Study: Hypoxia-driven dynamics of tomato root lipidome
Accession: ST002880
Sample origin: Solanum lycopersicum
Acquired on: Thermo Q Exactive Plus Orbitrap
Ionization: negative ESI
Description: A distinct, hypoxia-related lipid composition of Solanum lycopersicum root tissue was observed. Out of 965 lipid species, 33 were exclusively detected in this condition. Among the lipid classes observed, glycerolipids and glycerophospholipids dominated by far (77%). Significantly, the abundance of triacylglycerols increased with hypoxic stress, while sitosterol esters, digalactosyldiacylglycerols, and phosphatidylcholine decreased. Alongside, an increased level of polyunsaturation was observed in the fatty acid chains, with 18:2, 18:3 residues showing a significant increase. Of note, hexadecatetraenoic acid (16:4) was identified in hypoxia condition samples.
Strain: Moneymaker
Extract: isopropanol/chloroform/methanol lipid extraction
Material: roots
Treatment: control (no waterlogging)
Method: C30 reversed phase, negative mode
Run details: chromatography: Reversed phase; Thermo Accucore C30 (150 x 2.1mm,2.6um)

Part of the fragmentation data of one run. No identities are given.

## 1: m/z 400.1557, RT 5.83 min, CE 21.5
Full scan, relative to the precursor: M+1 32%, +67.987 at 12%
393.868 ... 84
355.158 ... 999
259.238 ... 78
239.751 ... 84
154.097 ... 91
144.922 ... 343
138.980 ... 109
125.943 ... 107
115.919 ... 249
101.032 ... 77
100.932 ... 152
99.924 ... 619
53.046 ... 75

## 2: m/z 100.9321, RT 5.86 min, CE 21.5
100.932 ... 999
83.929 ... 6

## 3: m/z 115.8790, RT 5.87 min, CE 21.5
115.882 ... 56
99.924 ... 999

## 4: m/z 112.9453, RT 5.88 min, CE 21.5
69.085 ... 25
68.994 ... 999

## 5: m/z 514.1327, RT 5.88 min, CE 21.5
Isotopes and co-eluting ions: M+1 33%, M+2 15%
455.086 ... 145
355.160 ... 584
255.912 ... 135
200.858 ... 857
199.850 ... 826
146.062 ... 120
99.924 ... 999

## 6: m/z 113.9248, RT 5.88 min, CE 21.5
113.925 ... 999
108.908 ... 15
97.930 ... 95
71.890 ... 16
69.998 ... 395
68.994 ... 422

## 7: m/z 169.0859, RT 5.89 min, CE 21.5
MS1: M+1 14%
169.086 ... 381
125.096 ... 999
82.070 ... 129
71.171 ... 388
71.167 ... 442
66.442 ... 132
63.321 ... 121
59.197 ... 111

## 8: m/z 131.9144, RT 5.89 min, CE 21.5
115.919 ... 999
100.932 ... 63
99.924 ... 177

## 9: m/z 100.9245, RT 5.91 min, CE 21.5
100.925 ... 999
95.864 ... 12
88.862 ... 11
71.018 ... 13

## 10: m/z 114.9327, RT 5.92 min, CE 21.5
114.933 ... 999
99.924 ... 733
97.930 ... 99
70.052 ... 143
70.048 ... 138
68.994 ... 199

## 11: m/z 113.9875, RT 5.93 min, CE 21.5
113.987 ... 223
97.930 ... 198
96.025 ... 39
69.998 ... 940
68.994 ... 999

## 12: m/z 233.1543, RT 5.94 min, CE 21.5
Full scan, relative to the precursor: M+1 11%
233.154 ... 999
136.615 ... 17
134.382 ... 17
87.680 ... 19
70.514 ... 126
65.946 ... 16
63.467 ... 16
58.464 ... 18
55.009 ... 16

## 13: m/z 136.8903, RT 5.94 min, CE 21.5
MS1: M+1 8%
136.890 ... 999
93.044 ... 66
93.033 ... 142

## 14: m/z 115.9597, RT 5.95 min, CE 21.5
115.957 ... 54
99.924 ... 999

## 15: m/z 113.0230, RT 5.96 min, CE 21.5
68.994 ... 999

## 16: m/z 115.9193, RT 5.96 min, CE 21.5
115.919 ... 999
99.924 ... 101

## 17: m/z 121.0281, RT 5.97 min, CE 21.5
121.028 ... 999
94.028 ... 41
74.220 ... 33
71.171 ... 79
71.168 ... 149
71.162 ... 42

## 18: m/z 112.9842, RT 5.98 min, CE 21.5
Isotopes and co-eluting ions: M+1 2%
112.984 ... 104
69.995 ... 35
68.994 ... 999

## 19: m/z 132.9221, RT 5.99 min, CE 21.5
132.922 ... 194
116.919 ... 49
115.919 ... 999
100.932 ... 60

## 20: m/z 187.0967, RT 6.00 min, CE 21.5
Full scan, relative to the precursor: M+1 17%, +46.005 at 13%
187.097 ... 999
160.911 ... 44
159.892 ... 94
158.892 ... 51
143.896 ... 48
125.096 ... 410
115.919 ... 51
113.925 ... 260
99.924 ... 115
98.938 ... 58
97.930 ... 53

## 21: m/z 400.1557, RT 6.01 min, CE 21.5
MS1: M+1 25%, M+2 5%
355.158 ... 999
144.922 ... 474
116.927 ... 52
115.919 ... 403
100.932 ... 205
99.924 ... 604

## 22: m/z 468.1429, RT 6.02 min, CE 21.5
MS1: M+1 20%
434.461 ... 131
355.160 ... 778
305.857 ... 118
291.763 ... 124
212.910 ... 999
80.985 ... 144

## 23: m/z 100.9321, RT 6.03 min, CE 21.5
100.932 ... 999
100.924 ... 532
100.902 ... 7
99.924 ... 397

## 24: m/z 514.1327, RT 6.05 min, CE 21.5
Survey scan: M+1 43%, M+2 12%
383.692 ... 125
355.158 ... 602
200.858 ... 999
199.850 ... 678
158.974 ... 170
150.921 ... 124
115.919 ... 126
99.924 ... 984
70.903 ... 564
54.009 ... 112

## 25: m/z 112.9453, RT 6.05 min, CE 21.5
68.994 ... 999

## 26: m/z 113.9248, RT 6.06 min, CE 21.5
113.925 ... 999
97.930 ... 116
77.995 ... 18
69.998 ... 441
68.994 ... 448

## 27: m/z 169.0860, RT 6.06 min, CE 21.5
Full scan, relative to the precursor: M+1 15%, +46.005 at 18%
169.086 ... 327
147.942 ... 98
142.819 ... 101
125.096 ... 999
57.937 ... 87

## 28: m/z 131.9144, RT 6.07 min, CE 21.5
115.919 ... 999
100.932 ... 61
99.924 ... 160
70.990 ... 80

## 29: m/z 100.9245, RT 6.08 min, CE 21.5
100.925 ... 999
70.791 ... 41
70.787 ... 41

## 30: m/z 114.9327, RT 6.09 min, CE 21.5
114.933 ... 999
111.929 ... 28
107.051 ... 27
99.924 ... 809
97.930 ... 75
68.994 ... 247
50.077 ... 25

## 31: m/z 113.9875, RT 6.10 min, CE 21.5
113.988 ... 150
97.930 ... 129
70.880 ... 85
69.998 ... 783
68.994 ... 999

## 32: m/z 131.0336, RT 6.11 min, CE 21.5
131.034 ... 121
113.925 ... 999
99.924 ... 651
87.044 ... 344
85.064 ... 110
80.901 ... 90

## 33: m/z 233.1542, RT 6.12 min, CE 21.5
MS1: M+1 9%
233.154 ... 999
213.502 ... 18
192.134 ... 20
173.423 ... 18
159.351 ... 19
88.629 ... 18
85.608 ... 18
83.049 ... 27
79.272 ... 18
74.484 ... 19
69.555 ... 194
69.551 ... 80
61.163 ... 21
60.868 ... 17
57.233 ... 17
50.781 ... 19

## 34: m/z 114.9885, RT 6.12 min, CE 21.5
114.988 ... 25
113.134 ... 21
99.924 ... 999
97.930 ... 84
68.994 ... 233
52.997 ... 26
51.941 ... 22

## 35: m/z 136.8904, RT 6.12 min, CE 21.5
136.890 ... 999
93.033 ... 108
82.901 ... 34

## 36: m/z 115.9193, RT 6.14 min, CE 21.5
115.919 ... 999
99.924 ... 101

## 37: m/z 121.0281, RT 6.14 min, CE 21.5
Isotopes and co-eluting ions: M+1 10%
121.028 ... 999
118.124 ... 37
107.953 ... 34
94.028 ... 44
70.901 ... 98
70.897 ... 115
70.100 ... 29
66.012 ... 29
61.990 ... 33

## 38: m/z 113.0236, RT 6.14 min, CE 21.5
68.994 ... 999

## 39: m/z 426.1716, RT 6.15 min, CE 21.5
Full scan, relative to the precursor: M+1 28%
381.174 ... 285
173.001 ... 31
148.888 ... 32
145.060 ... 34
144.922 ... 141
130.100 ... 33
115.919 ... 162
99.924 ... 219
68.960 ... 999

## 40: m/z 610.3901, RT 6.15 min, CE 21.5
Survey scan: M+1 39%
376.858 ... 53
355.159 ... 999
317.306 ... 69
247.857 ... 56
